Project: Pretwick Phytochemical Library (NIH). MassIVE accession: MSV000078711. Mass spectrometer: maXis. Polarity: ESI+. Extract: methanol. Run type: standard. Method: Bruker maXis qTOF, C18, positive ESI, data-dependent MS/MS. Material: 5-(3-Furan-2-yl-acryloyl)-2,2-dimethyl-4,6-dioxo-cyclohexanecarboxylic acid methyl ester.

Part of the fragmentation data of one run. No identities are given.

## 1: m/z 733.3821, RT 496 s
118.9532:88 149.0582:82 159.0792:71 205.1663:80 216.9150:80 219.0689:79 350.2173:67 391.1753:67 393.2051:77 517.3048:74 560.3054:100 597.3613:67 667.5915:68 697.6495:71

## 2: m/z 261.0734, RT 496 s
117.0033:43 157.0175:100 169.0815:55 172.1124:63 188.0665:73 219.1042:55 242.1550:67 246.1229:62

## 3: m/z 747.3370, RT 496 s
187.0749:93 205.0820:69 223.0966:43 233.0795:100 251.0913:83 269.1010:64 280.1517:50 403.2088:53 413.2604:59 515.3362:52 516.3354:54 627.4642:44 687.4773:78 745.5341:51

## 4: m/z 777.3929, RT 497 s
121.1052:23 158.9662:20 177.1037:19 204.8016:22 249.0854:20 265.0575:19 267.0841:28 285.0900:26 391.2855:26 463.3018:20 577.3835:20 605.4015:22 663.4023:23 775.5284:100

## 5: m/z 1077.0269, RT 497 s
149.0390:35 267.8155:33 267.9947:31 281.0503:85 299.0632:42 299.0891:33 341.0179:62 343.0118:53 355.0687:100 357.0696:84 359.0295:69 359.0735:33 429.0934:44 505.1048:40

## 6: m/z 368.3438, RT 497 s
122.1016:90 128.1070:100 145.9452:57 169.8017:86 207.8318:57 308.2271:76 323.1234:81 324.3286:76 325.2484:64 325.3309:64 351.1677:57 352.2725:55 353.1247:60 366.4080:86

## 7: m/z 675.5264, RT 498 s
114.0909:15 121.1016:18 122.1059:13 139.1122:19 142.1207:17 156.1389:13 163.1466:20 177.1645:13 212.2023:12 303.3016:29 321.3133:36 338.3399:100 339.3425:45 340.3552:13

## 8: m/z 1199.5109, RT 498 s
127.0571:17 147.1135:17 219.1741:100 220.1835:19 234.1999:17 563.3191:19 564.2145:25 899.6132:17 900.6119:26 901.5987:17 921.5669:22 922.5859:20 923.5865:26 1022.4789:18

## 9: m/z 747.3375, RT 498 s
187.0763:42 205.0852:38 223.0935:28 233.0808:100 234.0934:34 251.0917:85 252.0928:43 269.0980:71 413.2659:32 572.3981:28 635.3565:39 687.4888:42 688.4811:30 744.5307:31

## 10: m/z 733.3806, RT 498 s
134.0904:66 176.0589:82 207.0948:70 208.1272:69 217.1200:67 293.1639:75 385.1952:67 399.1983:79 401.2089:69 550.6376:72 601.5073:75 730.5047:70 731.4246:100 731.5243:87

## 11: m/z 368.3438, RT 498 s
129.9901:71 135.1133:98 156.1432:76 217.1024:55 225.1668:94 234.1177:65 261.7239:29 311.1232:49 313.9026:73 313.9978:96 324.3242:80 325.3289:100 345.1294:57 351.2573:82

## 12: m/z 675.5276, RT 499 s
97.1031:13 111.1166:13 114.0907:13 128.1070:13 135.1182:17 163.1488:14 195.1754:14 226.2189:12 296.3302:13 303.3029:35 321.3144:29 322.3170:12 338.3402:100 339.3436:50

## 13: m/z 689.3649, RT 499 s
111.0951:93 235.1757:89 287.1400:79 301.8073:75 351.2869:77 375.0681:84 413.9374:100 468.5210:77 471.1308:84 505.0208:73 524.1804:86 576.9577:88 656.4180:80 686.4556:82

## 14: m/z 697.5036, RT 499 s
161.0481:16 181.0479:22 184.8921:15 209.0845:15 235.0608:30 253.0745:14 285.0092:14 360.3242:100 361.3358:21 363.2179:15 443.2483:19 479.2610:15 551.0209:15 694.4201:19

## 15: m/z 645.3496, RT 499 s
137.0078:92 139.0090:49 153.0067:49 313.2684:47 389.3190:55 464.4117:49 475.3065:74 535.6890:45 583.3620:51 611.2995:47 642.4382:57 642.9316:96 643.4244:46 643.4719:100

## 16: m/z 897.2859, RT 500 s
107.0469:28 163.1125:38 267.1166:17 415.1680:22 563.2231:100 564.2216:35 564.2321:24 619.2872:33 620.2936:28 675.3641:26 676.3523:28 711.2827:20 712.2773:13 895.5804:25

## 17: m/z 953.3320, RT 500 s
107.0492:37 149.0598:23 163.1108:65 205.1198:16 415.1676:23 471.2351:25 563.2245:100 564.2279:48 619.2910:51 620.2924:19 675.3454:32 676.3515:25 731.4088:31 732.4199:16

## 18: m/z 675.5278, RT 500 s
95.0835:32 107.0829:22 109.1017:24 111.0763:23 114.0892:28 121.1026:20 123.1131:22 142.1197:32 163.1477:21 170.1516:23 233.2142:22 321.3125:25 338.3410:100 339.3421:22

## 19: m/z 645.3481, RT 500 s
121.0104:81 122.0122:96 196.0007:80 227.0225:85 343.1030:83 361.1584:93 373.2936:100 387.2373:83 391.3035:91 392.3075:80 491.3001:89 501.8017:100 549.4621:83 642.4180:83

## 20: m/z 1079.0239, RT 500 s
226.0490:17 283.0522:13 325.9702:13 355.0704:14 356.0645:20 358.0707:13 359.0149:13 360.0511:13 362.0364:13 391.1360:17 416.0297:13 1019.1674:16 1033.1996:14 1077.2615:100

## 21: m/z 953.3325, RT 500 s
107.0507:19 149.0606:20 163.1108:58 205.1228:25 416.1766:16 563.2257:100 564.2244:26 619.2858:47 620.2847:15 675.3394:34 676.3515:22 731.4146:34 732.4140:14 823.4020:17

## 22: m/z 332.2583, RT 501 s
119.0813:10 167.9938:36 183.0835:31 191.1550:45 240.2664:100 241.2608:14 241.2892:28 244.0044:5 274.1779:14 301.1716:24

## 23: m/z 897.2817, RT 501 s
107.0487:24 147.0813:19 163.1112:75 457.1751:26 527.2839:15 563.2309:100 564.2293:39 565.2368:16 619.2933:80 620.2934:23 675.3533:47 676.3519:19 677.3386:16 895.5717:16

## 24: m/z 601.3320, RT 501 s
123.1109:67 180.9944:64 197.0022:67 213.0022:60 249.0729:100 269.2440:55 383.2061:60 392.3769:58 413.2496:62 430.9700:54 465.3647:60 505.3567:55 598.3826:100 599.2990:70

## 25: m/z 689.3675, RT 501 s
252.2238:33 371.2316:35 412.4207:100 422.2432:45 475.3394:34 538.4105:38 621.4028:34 673.5286:44 675.6097:50 679.4971:34 686.4666:43 687.0872:41 687.1394:39 687.4211:37

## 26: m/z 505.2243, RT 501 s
153.0921:67 242.2975:100 243.1192:61 357.0814:58 365.1216:59 371.2316:64 379.4480:48 418.0862:73 437.2230:45 438.2390:67 502.3591:45 502.3904:55 503.4079:50 503.5285:44

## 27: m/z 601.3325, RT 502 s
107.0835:43 164.9866:75 178.9944:61 194.9987:54 198.9876:51 213.0107:42 215.0022:43 255.2352:44 393.4377:43 450.8604:59 509.6964:45 598.8885:61 598.9331:60 599.4438:100

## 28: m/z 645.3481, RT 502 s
118.0994:40 125.0906:41 165.0608:54 171.1112:47 280.0217:46 363.1828:45 392.2346:41 393.3153:44 587.4357:100 642.4302:77 643.4225:64 643.4361:41 643.4773:86 643.6035:42

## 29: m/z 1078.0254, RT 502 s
147.0701:94 151.0403:69 193.0084:62 224.0544:72 244.9252:72 266.9951:62 272.1121:68 283.0471:65 335.7767:85 343.0044:94 357.0636:75 357.7734:62 359.0299:99 372.0883:100

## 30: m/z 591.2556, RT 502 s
185.0870:31 256.1708:34 282.2641:41 294.1736:33 319.1431:34 319.2924:33 342.9552:34 366.3621:31 403.2367:36 421.2579:39 423.2086:34 481.2799:45 541.0178:37 589.4210:100

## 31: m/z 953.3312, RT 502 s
107.0486:32 149.0587:50 163.1126:91 415.1715:28 415.1942:20 527.2932:27 563.2245:100 564.2344:43 619.2898:83 620.2975:36 675.3511:42 676.3670:24 731.4248:64 732.4071:39

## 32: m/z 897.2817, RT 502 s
102.9859:19 107.0484:20 151.0721:22 163.1103:46 217.1041:53 415.1745:21 416.1760:37 563.2246:100 564.2282:34 565.2289:24 619.2897:54 620.2956:23 621.2929:21 675.3581:51

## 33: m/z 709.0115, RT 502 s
129.9902:24 297.1028:22 323.1447:24 504.4038:24 534.3815:23 588.4056:21 649.1770:25 684.3345:23 705.4679:33 705.5141:61 706.5201:36 706.9634:22 707.1692:100 707.4528:44

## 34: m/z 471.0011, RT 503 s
114.0383:8 116.0528:49 117.0557:8 117.0700:7 128.1430:9 140.1258:8 149.8880:8 172.1148:100 197.9726:7 229.8981:8 235.2794:7 287.0388:7 319.9969:9 469.3861:10

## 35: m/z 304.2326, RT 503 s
120.1019:35 122.0971:34 189.1077:12 212.2365:100 213.2320:21 222.8792:43 233.9016:22 249.1418:27 273.1341:33 286.2437:20

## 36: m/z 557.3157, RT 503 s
191.1026:70 344.3978:72 386.1842:87 439.9192:75 471.3727:89 473.3495:68 524.5085:68 554.3287:81 554.8781:100 554.9521:77 555.2522:92 555.3601:87 555.4303:77 555.5562:72

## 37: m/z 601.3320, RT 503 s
178.9992:54 194.9932:44 196.9820:49 212.9962:52 241.0412:45 262.8070:49 304.1525:67 341.3686:46 515.3690:54 548.3612:59 574.3457:59 598.3866:100 598.6165:46 599.4468:54

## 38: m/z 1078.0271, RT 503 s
184.8839:55 281.0483:60 282.0664:57 302.0458:61 342.0308:67 355.0706:67 358.0732:92 362.0210:100 362.0475:65 374.0781:61 504.9224:60 578.4932:55 855.7877:56 993.0513:55

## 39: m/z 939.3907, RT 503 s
151.0721:67 217.0996:67 219.1874:100 220.1748:76 243.1655:87 252.9859:65 314.0897:73 406.1922:78 471.1783:67 537.3208:85 586.4039:95 593.3207:78 789.5393:89 853.5731:73

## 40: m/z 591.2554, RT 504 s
151.0379:80 179.1116:78 193.0444:66 194.0661:66 195.0618:75 214.0897:82 281.2820:74 284.9958:68 374.1936:71 384.7697:71 427.9589:69 479.2614:100 588.5553:68 589.4190:97

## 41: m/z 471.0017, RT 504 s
116.0532:21 118.0524:7 128.1433:7 156.8333:8 165.1302:7 172.1149:100 173.1118:21 180.0402:7 203.0768:7 283.8922:9 286.0373:7 412.6720:7 468.3025:8 469.3881:38

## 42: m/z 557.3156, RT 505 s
113.8753:100 129.9883:94 156.9829:73 158.9640:86 186.1313:90 209.0850:74 239.9307:69 255.2422:94 283.0411:69 322.1945:82 350.3633:67 387.2379:82 554.8552:78 555.4012:78

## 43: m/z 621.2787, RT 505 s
108.0518:39 158.9615:42 163.1160:37 167.0899:50 171.1377:44 203.1421:46 219.1783:39 224.9466:42 311.2927:47 558.6494:49 619.1598:43 619.4044:94 619.4408:100 619.5461:41

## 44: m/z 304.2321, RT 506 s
108.0910:36 143.8755:35 145.1003:37 171.2131:14 212.2346:100 212.9211:29 213.2403:36 240.2359:24 246.1170:49 249.1266:23 276.7944:16 286.1398:23 302.2125:35

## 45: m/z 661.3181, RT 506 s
151.0724:47 179.0686:76 207.0676:69 209.0676:46 225.0763:90 227.0841:43 377.1905:92 389.2690:43 437.2057:55 489.3660:45 549.3434:100 550.3406:51 552.3635:46 601.4514:73

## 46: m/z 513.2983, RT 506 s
107.0837:75 108.0538:73 117.0508:69 176.0699:71 268.0439:88 301.0753:88 309.0982:80 403.6692:86 447.3985:73 498.4597:73 509.5625:71 511.3473:82 511.3948:75 511.7978:100

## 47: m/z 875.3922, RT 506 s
215.1427:29 231.1003:44 259.0970:75 277.1040:30 305.1063:40 306.1091:31 323.1104:100 471.1027:72 815.5345:32 815.5837:37 816.5521:34 872.6194:61 873.4211:31 873.6233:46

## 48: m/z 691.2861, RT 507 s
131.0864:32 205.0855:82 233.0860:43 251.0906:83 269.1051:37 325.1754:27 347.1436:27 443.2700:24 579.3151:35 611.5073:24 632.4253:29 633.4537:28 688.4824:44 689.5156:100

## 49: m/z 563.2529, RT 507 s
140.0436:51 158.9639:100 203.0228:47 226.9838:43 281.2953:45 299.2444:43 310.2978:76 389.2533:45 515.3342:43 532.8562:59 560.4352:44 560.5369:51 561.3994:68 561.6462:48

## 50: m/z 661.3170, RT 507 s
179.0697:35 197.0848:25 207.0634:32 225.0763:32 227.1933:27 371.1661:28 377.1877:30 417.3130:22 437.2132:44 441.3020:23 509.4717:22 549.3407:100 550.3403:53 659.4501:39

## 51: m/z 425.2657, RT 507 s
120.9672:84 128.0101:50 158.9686:93 189.0037:100 193.1577:98 197.1026:30 206.2195:43 213.1269:84 222.9030:80 357.1585:100 363.7042:55 366.1869:73 377.3301:89 385.1683:59

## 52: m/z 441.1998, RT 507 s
147.1329:77 202.0340:52 216.9002:77 217.1143:100 287.0860:44 315.1522:65 325.9017:85 333.2287:50 357.1488:52 371.1584:85 393.8484:63 404.8809:69 421.1843:69 439.1640:46

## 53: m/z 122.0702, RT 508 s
106.0650:100 107.0723:48 108.0743:21

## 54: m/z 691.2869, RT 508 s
177.0920:26 205.0842:97 223.0968:22 233.0786:38 251.0917:100 252.0995:23 269.0998:40 290.1391:28 352.1154:22 576.3466:23 580.3423:23 631.4217:78 632.4260:31 689.4930:58

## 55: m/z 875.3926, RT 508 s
214.0956:30 226.9511:34 231.1013:51 249.1041:30 260.1006:31 277.1064:33 287.0969:35 305.0989:100 323.1130:64 471.1053:54 472.1055:30 815.5602:41 872.6169:48 873.6124:67

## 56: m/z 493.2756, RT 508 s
219.9061:15 242.2880:15 259.0841:24 269.8810:15 270.2407:16 272.0234:18 303.1502:19 336.1414:20 362.2709:15 371.1622:16 381.2603:100 382.2549:19 441.7977:16 477.4066:16

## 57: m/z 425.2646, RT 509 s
107.9668:52 135.0002:60 159.1269:65 167.0150:65 171.9428:60 185.1524:66 222.2796:100 281.9602:84 302.1499:53 375.7856:89 398.6622:74 410.1201:52 411.2010:58 422.2351:63

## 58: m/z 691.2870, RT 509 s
169.0634:28 187.0726:44 205.0846:51 226.9495:23 233.0798:55 251.0927:63 269.0978:100 270.1036:23 459.2657:33 516.3281:23 571.3738:24 580.3428:25 631.4061:38 689.5048:55

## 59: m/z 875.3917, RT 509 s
172.1168:45 226.9487:49 231.0997:78 261.1117:42 277.1053:96 287.0919:44 305.0992:62 323.1127:57 324.1166:48 471.0961:41 703.4426:52 812.6138:40 815.5613:51 872.6140:100

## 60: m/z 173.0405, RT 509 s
117.0572:53 127.0482:42 128.0620:55 131.0590:45 137.1662:40 145.0725:57 156.0838:34 159.0919:100 160.1001:45 161.0962:35 170.0943:37
